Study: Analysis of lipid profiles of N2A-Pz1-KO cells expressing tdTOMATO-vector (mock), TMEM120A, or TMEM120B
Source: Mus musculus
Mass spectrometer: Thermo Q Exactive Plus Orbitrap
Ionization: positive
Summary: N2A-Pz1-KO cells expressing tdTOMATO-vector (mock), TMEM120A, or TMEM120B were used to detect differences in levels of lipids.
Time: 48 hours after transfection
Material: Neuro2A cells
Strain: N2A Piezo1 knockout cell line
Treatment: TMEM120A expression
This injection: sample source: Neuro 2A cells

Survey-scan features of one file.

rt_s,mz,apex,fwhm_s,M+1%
889,529.461,9.6e5,13,38
889,600.592,9.4e5,10,-
889,700.644,8.8e5,12,53
890,573.564,3.9e6,11,-
890,645.542,1.2e6,11,-
891,640.587,2.5e7,11,44
891,852.647,1.1e6,14,-
892,572.561,9.8e6,11,-
892,606.553,9.1e5,12,17
893,581.550,4.6e6,12,43
893,997.625,2.6e6,10,-
893,690.602,1.0e6,12,-
893,605.550,2.1e6,11,-
893,636.628,1.0e6,10,49
894,598.576,9.3e6,11,42
894,563.539,1.5e6,12,-
894,804.683,4.4e6,15,50
894,998.628,1.3e6,11,30
896,830.699,5.0e6,15,53
896,536.576,2.9e6,11,37
896,788.652,1.3e6,13,63
896,593.941,9.0e5,464,-
896,666.602,9.2e6,12,47
897,668.729,9.1e5,12,17
898,624.592,2.2e6,12,46
899,565.602,2.5e7,12,39
899,652.707,5.6e6,12,46
900,666.722,7.6e6,13,46
900,846.694,5.3e6,15,55
901,560.576,1.2e6,12,42
901,830.664,1.1e6,14,59
901,650.644,1.0e7,11,45
902,631.606,1.7e6,11,21
902,632.633,1.4e6,12,47
903,872.709,1.7e7,15,54
903,630.602,3.9e6,12,-
903,898.725,3.3e6,16,57
903,607.566,1.1e6,18,39
904,642.603,5.3e6,12,44
904,604.529,3.1e6,10,43
905,565.555,3.7e6,12,42
905,656.618,1.5e6,11,-
906,583.565,9.9e6,12,44
907,668.618,4.6e6,11,47
907,600.592,1.1e7,11,41
909,609.581,2.8e6,12,45
909,626.608,6.3e6,11,43
909,680.738,9.5e5,11,50
909,591.570,9.5e5,11,41
910,833.718,9.4e5,16,-
910,579.618,1.8e6,11,-
910,694.634,1.7e6,12,-
912,832.715,1.7e6,16,-
912,652.623,8.9e5,13,-
913,858.730,1.2e6,15,-
914,648.461,1.7e6,11,-
916,900.740,4.8e6,17,-
916,647.458,3.7e6,11,-
916,754.649,1.8e6,12,58
916,875.729,1.4e6,15,-
919,658.634,6.1e6,11,47
919,901.744,2.9e6,16,-
919,670.634,2.7e6,11,47
919,369.351,2.2e6,31,31
919,926.756,1.4e6,17,62
919,684.649,9.7e5,12,47
920,611.597,3.4e6,12,43
921,696.649,3.3e6,12,47
921,593.586,1.2e6,12,43
921,338.341,1.3e6,473,-
921,637.612,1.1e6,12,50
922,628.623,4.1e6,11,46
923,570.545,1.0e6,11,41
923,654.639,2.6e6,11,44
923,722.665,1.1e6,12,55
924,596.561,1.0e6,11,-
927,826.712,9.8e5,11,54
927,565.910,9.4e5,455,24
929,852.728,1.2e6,11,55
931,929.775,1.1e6,18,34
932,954.787,1.0e6,18,-
934,698.665,4.0e6,11,48
934,928.772,1.8e6,18,-
935,686.665,2.6e6,11,46
935,639.628,1.3e6,12,49
936,724.680,2.6e6,12,51
936,656.655,1.7e6,11,44
940,817.609,1.2e6,11,60
940,795.628,1.3e6,11,58
940,682.670,1.1e6,12,48
940,840.685,1.0e6,11,61
941,812.654,1.2e7,11,61
941,598.576,1.6e6,11,42
949,956.803,1.2e6,19,62
949,877.782,1.2e6,13,61
949,740.675,1.3e6,12,54
950,726.696,1.8e6,12,54
951,982.819,1.1e6,18,64
951,752.712,9.2e5,11,-
951,766.691,1.6e6,12,54
956,792.707,1.1e6,12,56
957,539.539,2.3e6,11,36
957,561.521,1.5e6,11,39
957,556.566,1.6e7,11,39
958,582.581,7.1e6,11,43
961,608.597,1.3e6,11,48
966,768.707,4.3e6,11,54
966,881.720,1.2e6,11,31
966,898.769,1.2e6,14,-
966,570.581,1.1e6,12,41
968,880.717,1.7e6,11,-
969,688.586,9.6e5,13,51
969,1010.850,9.3e5,19,66
969,794.722,6.2e6,11,55
974,820.738,3.8e6,12,58
976,847.756,8.9e5,12,-
976,612.628,9.4e5,9,-
977,584.597,2.3e7,10,42
977,567.570,2.5e6,10,42
977,846.753,1.5e6,13,-
977,590.555,9.0e5,9,21
978,586.603,2.2e6,10,14
979,589.552,2.2e6,10,-
979,610.612,4.0e6,9,43
983,796.738,8.8e6,12,53
984,835.755,1.1e6,12,24
986,828.791,1.5e6,12,-
986,834.752,1.8e6,13,-
986,913.890,1.2e6,11,62
987,899.875,1.2e6,12,64
987,829.797,2.2e7,12,56
987,857.828,1.3e6,12,57
988,822.753,1.5e7,12,57
988,827.709,9.1e5,14,57
989,723.661,5.6e6,15,49
991,848.768,1.0e7,13,61
991,716.618,2.6e6,16,52
993,884.790,1.2e6,16,60
994,874.784,4.1e6,13,58
994,754.727,2.2e6,11,55
998,780.743,2.6e6,11,55
999,836.769,1.1e6,11,-
1000,862.784,9.4e5,13,61
1000,612.628,9.8e6,10,44
1000,617.583,9.6e5,9,44
1001,900.800,1.2e6,18,60
1002,806.758,1.1e6,12,-
1003,688.601,9.9e5,10,51
1004,824.769,1.4e7,11,58
1004,829.724,1.0e6,11,57
1007,855.739,1.6e6,12,-
1008,920.862,1.1e6,11,70
1008,850.784,2.2e7,12,61
1008,934.878,1.0e6,12,66
1009,856.743,9.4e5,11,33
1011,876.800,1.7e7,12,63
1011,881.755,1.2e6,13,62
1011,664.602,1.1e6,11,52
1014,902.815,6.0e6,13,65
1015,714.617,1.9e6,11,57
1015,912.821,1.0e6,16,63
1016,782.758,7.4e6,12,55
1017,537.523,8.6e5,12,-
1017,509.492,9.5e5,12,40
1018,864.800,1.1e6,12,62
1019,808.774,1.1e7,11,56
1019,813.729,1.1e6,11,58
1021,890.815,8.6e5,12,63
1022,690.617,1.0e7,11,53
1022,928.831,9.0e5,19,66
1022,695.572,9.7e5,10,55
1022,645.557,9.0e5,11,45
1024,369.351,2.4e7,18,31
1024,834.790,5.1e6,13,59
1024,640.602,3.4e6,10,48
1027,852.800,1.2e7,12,59
1030,878.816,1.7e7,12,62
1030,860.805,1.0e6,17,71
1031,666.617,9.1e6,11,49
1031,883.771,1.3e6,11,63
1031,671.572,8.7e5,12,49
1033,904.831,1.1e7,12,63
1034,909.786,9.5e5,11,61
1037,692.633,1.4e6,12,-
1037,930.846,2.6e6,15,67
1038,654.617,9.5e5,11,51
1039,815.745,1.5e6,11,-
1040,793.763,9.6e5,12,-
1040,810.790,1.4e7,12,57
1040,880.867,1.3e6,12,59
1041,537.523,2.3e6,13,-
1041,894.883,1.2e6,13,68
1043,538.527,9.2e5,12,-
1043,819.779,8.8e5,12,61
1043,836.805,2.1e7,12,60
1044,841.760,1.9e6,12,59
1044,906.883,1.5e6,12,-
1045,563.539,1.3e6,13,-
1045,907.886,9.2e5,13,38
1046,920.899,1.5e6,14,67
